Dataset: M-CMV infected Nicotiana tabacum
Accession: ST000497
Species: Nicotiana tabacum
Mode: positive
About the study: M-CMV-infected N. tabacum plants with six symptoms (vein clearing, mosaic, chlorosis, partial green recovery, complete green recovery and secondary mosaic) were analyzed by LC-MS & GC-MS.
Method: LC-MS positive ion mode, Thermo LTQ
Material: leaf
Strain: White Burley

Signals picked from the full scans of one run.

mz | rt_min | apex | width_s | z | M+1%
338.2 | 2.31 | 3.7e4 | 2 | - | -
356.1 | 2.31 | 2.7e4 | 2 | - | -
267.1 | 2.31 | 1.6e4 | 8 | - | -
268.2 | 2.31 | 1.4e4 | 3 | - | -
286.4 | 2.32 | 4.1e4 | 6 | - | -
265.2 | 2.32 | 3.4e4 | 2 | - | -
236.1 | 2.32 | 2.8e4 | 4 | - | -
266.2 | 2.32 | 2.7e4 | 8 | - | -
270.2 | 2.32 | 2.5e4 | 2 | - | -
253.1 | 2.32 | 2.1e4 | 3 | - | -
267.3 | 2.32 | 2.0e4 | 3 | - | -
339.3 | 2.32 | 1.6e4 | 3 | - | -
147.0 | 2.32 | 2.5e4 | 23 | - | -
366.2 | 2.32 | 1.6e4 | 7 | - | -
433.3 | 2.32 | 1.4e4 | 2 | - | -
421.5 | 2.33 | 3.3e4 | 2 | - | -
274.2 | 2.33 | 2.3e4 | 2 | - | -
312.2 | 2.34 | 4.1e4 | 2 | 1 | 25
545.2 | 2.34 | 2.7e4 | 3 | - | -
351.4 | 2.34 | 2.1e4 | 3 | - | -
195.1 | 2.35 | 5.4e4 | 19 | - | -
442.0 | 2.35 | 4.8e4 | 2 | - | -
160.1 | 2.35 | 2.4e4 | 21 | - | -
177.1 | 2.35 | 1.7e4 | 11 | - | -
386.5 | 2.35 | 4.5e4 | 2 | - | -
392.2 | 2.35 | 4.1e4 | 2 | 1 | 28
342.2 | 2.35 | 3.6e4 | 2 | - | -
352.1 | 2.35 | 2.0e4 | 4 | - | -
310.1 | 2.35 | 1.9e4 | 4 | - | -
347.3 | 2.36 | 1.5e4 | 2 | - | -
176.1 | 2.37 | 6.1e4 | 2 | - | -
599.5 | 2.37 | 3.1e4 | 2 | 1 | 59
349.4 | 2.37 | 1.5e4 | 2 | - | -
323.3 | 2.38 | 4.1e4 | 2 | - | -
548.5 | 2.38 | 1.7e4 | 2 | - | -
203.0 | 2.38 | 7.0e4 | 2 | - | -
246.1 | 2.38 | 1.8e4 | 6 | - | -
263.2 | 2.38 | 1.4e4 | 4 | - | -
248.1 | 2.38 | 1.4e4 | 4 | - | -
281.2 | 2.39 | 3.1e4 | 2 | - | -
138.1 | 2.39 | 1.9e4 | 9 | - | -
282.2 | 2.40 | 1.4e4 | 5 | - | -
502.2 | 2.41 | 3.5e4 | 2 | 1 | 35
230.2 | 2.41 | 2.8e4 | 3 | - | -
340.2 | 2.42 | 2.9e4 | 2 | 1 | 18
221.1 | 2.42 | 2.0e4 | 2 | - | -
447.3 | 2.42 | 1.5e4 | 2 | - | -
265.3 | 2.43 | 2.8e4 | 4 | - | -
260.2 | 2.43 | 2.1e4 | 3 | - | -
726.6 | 2.43 | 1.3e4 | 2 | 1 | 57
226.2 | 2.43 | 1.9e4 | 4 | - | -
446.2 | 2.43 | 1.5e4 | 8 | - | -
441.9 | 2.44 | 3.6e4 | 3 | - | -
442.3 | 2.45 | 4.4e4 | 3 | - | -
379.2 | 2.45 | 2.3e4 | 2 | - | -
519.2 | 2.45 | 2.1e4 | 3 | 1 | 37
189.1 | 2.46 | 3.6e4 | 2 | - | -
294.4 | 2.46 | 3.5e4 | 7 | - | -
172.1 | 2.46 | 3.2e4 | 4 | - | -
80.2 | 2.46 | 1.5e4 | 12 | - | -
362.3 | 2.46 | 1.9e4 | 2 | - | -
297.0 | 2.46 | 1.6e4 | 16 | - | -
372.0 | 2.47 | 2.4e4 | 2 | - | -
292.4 | 2.49 | 3.1e4 | 4 | - | -
583.7 | 2.49 | 2.6e4 | 4 | - | -
322.5 | 2.49 | 2.2e4 | 3 | - | -
376.3 | 2.49 | 1.7e4 | 4 | - | -
334.6 | 2.49 | 1.7e4 | 8 | - | -
389.5 | 2.49 | 3.2e4 | 9 | - | -
584.2 | 2.49 | 1.7e4 | 6 | - | -
568.5 | 2.49 | 1.6e4 | 3 | 1 | 32
272.2 | 2.50 | 2.2e4 | 4 | - | -
308.3 | 2.50 | 2.2e4 | 3 | - | -
519.2 | 2.50 | 1.9e4 | 2 | - | -
583.4 | 2.50 | 1.7e4 | 4 | - | -
310.3 | 2.50 | 1.5e4 | 3 | - | -
242.2 | 2.50 | 1.4e4 | 6 | - | -
333.3 | 2.52 | 4.2e4 | 2 | - | -
303.4 | 2.52 | 4.0e4 | 6 | - | -
334.4 | 2.52 | 2.1e4 | 3 | - | -
416.4 | 2.52 | 2.0e4 | 3 | - | -
330.3 | 2.52 | 1.9e4 | 2 | - | -
346.1 | 2.52 | 1.5e4 | 3 | - | -
145.9 | 2.52 | 5.3e4 | 3 | - | -
145.1 | 2.52 | 3.1e4 | 5 | - | -
276.1 | 2.52 | 1.9e4 | 3 | - | -
249.1 | 2.52 | 1.6e4 | 2 | - | -
392.0 | 2.53 | 4.9e4 | 3 | 1 | 35
356.2 | 2.53 | 2.9e4 | 2 | - | -
496.5 | 2.53 | 2.5e4 | 2 | - | -
497.4 | 2.53 | 2.2e4 | 3 | 1 | 49
604.2 | 2.53 | 2.0e4 | 3 | 1 | 34
314.1 | 2.54 | 2.0e4 | 2 | - | -
285.2 | 2.54 | 2.0e4 | 2 | - | -
413.2 | 2.55 | 4.2e4 | 2 | 1 | 30
90.1 | 2.55 | 3.8e4 | 22 | - | -
600.5 | 2.55 | 1.6e4 | 6 | 1 | 46
389.2 | 2.55 | 1.6e4 | 3 | - | -
484.5 | 2.55 | 1.6e4 | 4 | 1 | 36
390.2 | 2.55 | 1.5e4 | 3 | - | -
318.2 | 2.55 | 2.5e4 | 2 | - | -
405.4 | 2.55 | 2.3e4 | 2 | - | -
218.1 | 2.56 | 3.9e4 | 8 | - | -
426.2 | 2.56 | 2.2e4 | 6 | - | -
668.0 | 2.56 | 1.5e4 | 1 | 1 | 57
118.0 | 2.57 | 4.3e4 | 22 | - | -
85.0 | 2.57 | 2.5e4 | 21 | - | -
230.1 | 2.57 | 2.4e4 | 3 | - | -
127.1 | 2.57 | 1.6e4 | 7 | - | -
254.3 | 2.58 | 4.8e4 | 2 | - | -
193.2 | 2.58 | 3.3e4 | 2 | - | -
119.0 | 2.58 | 1.9e4 | 22 | - | -
101.0 | 2.58 | 1.6e4 | 18 | - | -
125.0 | 2.58 | 1.5e4 | 18 | - | -
564.6 | 2.58 | 1.4e4 | 3 | 1 | 46
224.1 | 2.58 | 2.1e4 | 22 | - | -
433.4 | 2.58 | 2.0e4 | 2 | 1 | 25
578.5 | 2.58 | 1.8e4 | 2 | - | -
156.1 | 2.58 | 1.6e4 | 3 | - | -
87.0 | 2.59 | 2.4e4 | 16 | - | -
483.9 | 2.59 | 1.4e4 | 3 | - | -
524.4 | 2.60 | 1.4e4 | 3 | - | -
252.1 | 2.61 | 3.2e4 | 2 | - | -
213.1 | 2.61 | 3.0e4 | 5 | - | -
263.3 | 2.61 | 2.8e4 | 2 | - | -
253.1 | 2.61 | 1.4e4 | 5 | - | -
227.2 | 2.61 | 6.7e4 | 2 | 1 | 26
219.1 | 2.61 | 4.7e4 | 2 | - | -
179.2 | 2.61 | 4.0e4 | 2 | - | -
215.0 | 2.61 | 3.3e4 | 3 | - | -
286.3 | 2.61 | 2.4e4 | 4 | - | -
143.1 | 2.61 | 2.2e4 | 21 | - | -
129.1 | 2.61 | 2.1e4 | 22 | - | -
250.2 | 2.61 | 2.0e4 | 2 | - | -
393.9 | 2.61 | 1.4e4 | 3 | - | -
604.7 | 2.61 | 1.3e4 | 6 | - | -
409.3 | 2.62 | 7.0e4 | 2 | 1 | 26
794.8 | 2.62 | 4.2e4 | 1 | - | -
251.1 | 2.62 | 2.1e4 | 3 | - | -
461.3 | 2.62 | 2.0e4 | 2 | - | -
225.2 | 2.63 | 2.3e4 | 3 | - | -
456.4 | 2.63 | 1.6e4 | 3 | - | -
471.2 | 2.63 | 1.6e4 | 4 | - | -
403.4 | 2.63 | 4.4e4 | 3 | - | -
221.2 | 2.63 | 3.5e4 | 2 | - | -
289.2 | 2.63 | 2.8e4 | 2 | - | -
294.9 | 2.63 | 1.9e4 | 3 | - | -
248.1 | 2.63 | 1.8e4 | 4 | - | -
335.1 | 2.63 | 1.6e4 | 2 | - | -
450.2 | 2.63 | 1.5e4 | 3 | - | -
577.8 | 2.63 | 1.4e4 | 2 | - | -
387.3 | 2.63 | 1.4e4 | 2 | - | -
338.0 | 2.64 | 6.8e4 | 2 | - | -
300.0 | 2.64 | 3.7e4 | 2 | - | -
557.8 | 2.64 | 3.1e4 | 2 | - | -
435.4 | 2.64 | 2.8e4 | 2 | - | -
421.3 | 2.64 | 2.6e4 | 2 | - | -
427.2 | 2.64 | 2.1e4 | 2 | 1 | 46
440.1 | 2.64 | 2.0e4 | 2 | - | -
468.4 | 2.64 | 1.9e4 | 3 | - | -
375.2 | 2.64 | 1.8e4 | 3 | - | -
556.8 | 2.64 | 1.7e4 | 3 | - | -
240.2 | 2.64 | 1.6e4 | 2 | - | -
241.4 | 2.64 | 1.6e4 | 2 | - | -
254.1 | 2.65 | 6.4e4 | 2 | 1 | 26
354.0 | 2.65 | 5.9e4 | 1 | - | -
306.3 | 2.65 | 4.8e4 | 2 | 1 | 24
190.1 | 2.65 | 4.5e4 | 2 | - | -
559.1 | 2.65 | 3.3e4 | 2 | 1 | 21
439.1 | 2.65 | 3.2e4 | 3 | - | -
220.1 | 2.65 | 3.2e4 | 8 | - | -
374.1 | 2.65 | 2.1e4 | 3 | - | -
438.2 | 2.65 | 1.6e4 | 4 | - | -
357.4 | 2.65 | 1.5e4 | 3 | - | -
437.1 | 2.65 | 1.4e4 | 3 | - | -
581.5 | 2.65 | 1.4e4 | 1 | - | -
352.0 | 2.65 | 6.6e4 | 2 | - | -
575.0 | 2.65 | 4.7e4 | 2 | - | -
265.3 | 2.65 | 3.5e4 | 2 | - | -
381.3 | 2.65 | 3.4e4 | 2 | - | -
167.1 | 2.65 | 3.3e4 | 3 | - | -
434.0 | 2.65 | 3.0e4 | 2 | - | -
406.1 | 2.65 | 2.7e4 | 4 | - | -
577.1 | 2.65 | 2.7e4 | 4 | - | -
237.2 | 2.65 | 1.9e4 | 2 | - | -
512.2 | 2.65 | 1.8e4 | 2 | - | -
407.1 | 2.65 | 1.7e4 | 6 | - | -
592.7 | 2.65 | 1.7e4 | 3 | - | -
535.6 | 2.65 | 1.5e4 | 3 | - | -
383.2 | 2.65 | 1.4e4 | 5 | - | -
591.1 | 2.66 | 5.8e4 | 2 | - | -
609.2 | 2.66 | 3.3e4 | 3 | 1 | 52
216.1 | 2.66 | 3.1e4 | 7 | - | -
605.5 | 2.66 | 3.0e4 | 2 | - | -
594.2 | 2.66 | 2.9e4 | 2 | - | -
245.1 | 2.66 | 2.9e4 | 4 | - | -
628.3 | 2.66 | 2.3e4 | 2 | 1 | 58
564.9 | 2.66 | 2.2e4 | 2 | 1 | 29
272.2 | 2.66 | 1.9e4 | 4 | - | -
413.2 | 2.66 | 1.8e4 | 4 | - | -
